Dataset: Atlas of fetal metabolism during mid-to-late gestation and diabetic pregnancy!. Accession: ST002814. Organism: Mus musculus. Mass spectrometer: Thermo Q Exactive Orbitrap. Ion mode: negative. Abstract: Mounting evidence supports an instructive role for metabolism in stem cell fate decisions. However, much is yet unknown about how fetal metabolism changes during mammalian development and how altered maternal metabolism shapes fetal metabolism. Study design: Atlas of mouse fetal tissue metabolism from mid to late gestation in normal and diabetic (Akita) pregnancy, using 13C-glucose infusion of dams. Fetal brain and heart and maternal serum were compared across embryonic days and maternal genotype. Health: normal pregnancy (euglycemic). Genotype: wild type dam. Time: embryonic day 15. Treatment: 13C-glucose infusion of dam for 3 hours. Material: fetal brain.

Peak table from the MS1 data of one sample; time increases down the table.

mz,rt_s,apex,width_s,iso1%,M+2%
589.0230,517,6.8e4,12,-,-
146.0266,517,5.9e4,25,-,-
117.0326,517,5.9e4,16,-,-
286.0325,517,5.6e4,16,-,-
492.0649,517,5.4e4,13,-,-
425.9966,517,5.4e4,19,-,-
425.7917,517,5.3e4,22,127,-
116.9846,517,4.9e4,19,-,-
172.9567,517,4.7e4,53,-,-
730.0393,517,4.4e4,16,-,-
312.0245,517,4.4e4,16,-,-
404.0589,517,3.8e4,12,-,-
131.0246,517,3.6e4,22,-,-
426.0592,517,3.4e4,12,-,-
94.9690,517,2.8e4,56,-,-
93.0162,517,2.4e4,56,-,-
251.0026,517,2.3e4,19,-,-
708.0580,520,1.6e5,16,20,-
398.1290,520,1.6e5,19,15,-
849.0772,520,1.2e5,16,-,-
182.9549,520,9.7e4,63,-,-
323.0765,520,8.0e4,22,-,-
990.0950,520,5.9e4,13,-,-
146.9821,520,4.2e4,28,-,-
179.9904,520,4.0e4,19,-,-
78.9498,520,3.5e4,25,-,-
192.0124,520,3.4e4,19,-,-
871.0572,520,3.3e4,13,-,-
464.0954,520,2.9e4,16,-,-
171.1014,520,2.6e4,38,-,-
254.0525,520,2.5e4,22,-,-
184.9531,520,2.2e4,22,-,-
122.0232,520,2.1e4,37,-,-
178.9020,520,1.6e4,31,-,-
563.0671,523,2.3e5,13,-,-
845.1052,523,2.0e5,13,-,-
141.0074,523,1.6e5,22,-,-
139.9876,523,1.5e5,16,-,-
340.9962,523,1.4e5,16,-,-
140.0027,523,1.4e5,16,-,-
140.0330,523,1.1e5,19,-,-
233.0768,523,1.0e5,19,-,-
351.0985,523,1.0e5,22,-,-
585.0503,523,9.1e4,13,-,-
180.0031,523,8.1e4,19,-,-
140.0007,523,7.7e4,16,-,-
467.0892,523,6.7e4,19,-,-
260.0880,523,6.5e4,28,-,-
726.0675,523,5.4e4,13,-,-
292.0666,523,5.3e4,44,-,-
447.0938,523,5.2e4,19,-,-
195.9681,523,4.7e4,19,-,-
276.0827,523,4.7e4,16,-,-
464.0040,523,3.6e4,13,-,-
182.9293,523,3.3e4,94,-,-
539.1477,523,3.0e4,16,-,-
318.9858,523,2.8e4,13,-,-
136.9899,523,2.6e4,16,-,-
177.0393,523,2.5e4,62,-,-
318.9769,523,2.3e4,13,-,-
95.9599,523,2.3e4,16,-,-
89.0413,523,2.0e4,16,-,-
143.0334,523,1.8e4,16,-,-
444.0305,526,2.0e5,16,-,-
219.0610,526,1.5e5,16,-,-
148.0228,526,1.4e5,16,-,-
102.0262,526,1.4e5,19,-,-
219.9769,526,1.4e5,28,-,-
217.9879,526,1.2e5,22,-,-
167.9958,526,1.2e5,19,-,-
140.0181,526,1.1e5,19,-,-
190.0344,526,1.1e5,25,-,-
140.0219,526,9.8e4,16,-,-
223.9930,526,7.6e4,22,-,-
295.0803,526,6.8e4,19,-,-
103.0296,526,6.8e4,13,-,-
201.0505,526,5.6e4,16,-,-
149.0262,526,4.3e4,13,-,-
295.9654,526,3.3e4,16,-,-
160.0236,526,3.3e4,41,-,-
350.0483,526,3.2e4,16,-,-
172.0238,526,3.2e4,25,-,-
179.9960,526,2.2e4,13,-,-
118.9971,526,1.6e4,16,-,-
661.0442,529,1.2e5,13,-,-
407.1058,529,9.6e4,13,-,-
303.0937,529,8.8e4,16,-,-
246.0721,529,8.0e4,16,-,-
274.1401,529,6.2e4,16,-,-
463.0623,529,5.1e4,12,-,-
161.0075,529,4.9e4,38,-,-
231.0264,529,3.2e4,16,-,-
448.1113,529,2.5e4,19,-,-
248.0770,529,1.6e4,13,-,-
140.0529,533,2.1e5,28,-,-
379.0065,533,2.1e5,12,-,-
259.9698,533,1.5e5,22,-,-
400.9882,533,1.2e5,12,-,-
364.0639,533,1.1e5,12,-,-
297.9545,533,1.1e5,12,-,-
240.0173,533,8.0e4,28,-,-
184.9863,533,3.2e4,72,-,-
357.9461,536,1.6e5,22,-,-
574.9595,536,1.3e5,12,-,-
229.0107,536,1.3e5,22,-,-
182.8976,536,1.2e5,50,-,-
103.0022,536,1.2e5,25,-,-
672.9364,536,1.2e5,12,-,-
476.9828,536,9.9e4,12,-,-
203.0660,536,8.2e4,19,-,-
291.0114,536,8.2e4,12,-,-
287.9941,536,7.6e4,19,-,-
217.0453,536,7.3e4,12,-,-
319.0355,536,6.4e4,15,-,-
445.0163,536,5.2e4,12,-,-
194.9956,536,4.5e4,19,-,-
210.0067,536,3.7e4,25,-,-
78.9653,536,3.4e4,22,-,-
400.0401,536,3.3e4,19,-,-
433.9409,539,2.1e5,15,-,-
523.9967,539,2.0e5,22,-,-
194.9734,539,1.9e5,19,-,-
178.9905,539,1.9e5,12,-,-
96.9563,539,1.8e5,15,-,-
531.9171,539,1.7e5,19,-,-
194.9128,539,1.5e5,16,-,-
179.0796,539,1.5e5,28,-,-
122.9054,539,1.4e5,19,-,-
455.9231,539,1.1e5,22,-,-
420.0201,539,1.1e5,15,-,-
163.0234,539,1.0e5,41,-,-
326.9876,539,9.7e4,15,-,-
280.0123,539,9.5e4,25,-,-
118.9500,539,8.4e4,79,-,-
318.8594,539,8.4e4,16,-,-
553.8999,539,7.3e4,16,-,-
629.8938,539,6.8e4,12,-,-
176.8731,539,6.5e4,12,-,-
134.9774,539,5.9e4,19,-,-
694.9184,539,5.6e4,12,-,-
194.9061,539,5.0e4,16,-,-
176.9590,539,4.6e4,12,-,-
253.9967,539,3.9e4,15,-,-
336.0685,539,3.7e4,12,-,-
555.8627,539,3.4e4,19,-,-
194.8741,542,2.3e5,16,-,-
336.8694,542,9.9e4,16,-,-
268.9825,542,6.8e4,22,-,-
194.9331,542,6.6e4,12,-,-
292.7915,542,6.4e4,16,-,-
139.0055,542,5.6e4,28,-,-
314.9918,542,4.6e4,19,-,-
280.0348,542,4.3e4,28,-,-
177.0025,542,3.8e4,19,-,-
179.0386,542,3.6e4,13,-,-
335.1003,542,3.6e4,22,-,-
421.0039,542,3.5e4,15,-,-
454.9746,545,2.3e5,22,-,-
265.0418,545,2.3e5,22,-,-
158.9238,545,2.3e5,19,-,-
284.0214,545,2.0e5,16,-,-
560.1381,545,2.0e5,19,17,-
363.0182,545,2.0e5,19,-,-
133.9991,545,1.9e5,16,-,-
414.8444,545,1.9e5,19,-,-
96.9433,545,1.9e5,19,-,-
432.8549,545,1.6e5,19,-,-
308.0565,545,1.5e5,35,-,-
135.9435,545,1.5e5,22,17,48
133.9759,545,1.5e5,13,-,-
360.0081,545,1.5e5,19,28,-
397.0779,545,1.3e5,22,-,-
231.9934,545,1.3e5,22,-,-
134.0107,545,1.3e5,22,-,-
239.9794,545,1.2e5,16,-,-
510.8584,545,1.1e5,16,-,-
263.0373,545,1.1e5,25,-,-
398.9540,545,1.1e5,19,-,-
543.0278,545,1.1e5,16,-,-
105.0178,545,1.1e5,28,-,-
201.0367,545,1.1e5,28,-,-
96.9707,545,9.4e4,22,-,-
232.9969,545,9.0e4,25,-,-
488.8755,545,8.0e4,13,-,-
394.8449,545,7.6e4,25,-,-
496.9304,545,7.3e4,13,-,-
125.0229,545,7.3e4,25,-,-
239.0761,545,7.2e4,13,-,-
133.0215,545,7.0e4,16,-,-
225.0605,545,6.9e4,16,-,-
610.7973,545,6.9e4,19,-,-
641.0043,545,6.8e4,16,-,-
256.9092,545,6.7e4,22,-,-
382.9944,545,6.1e4,16,-,-
96.9723,545,6.0e4,25,-,-
261.0370,545,6.0e4,12,-,-
237.9798,545,5.9e4,13,-,-
196.8935,545,5.9e4,25,-,-
141.0178,545,5.8e4,25,-,-
206.0657,545,5.4e4,22,-,-
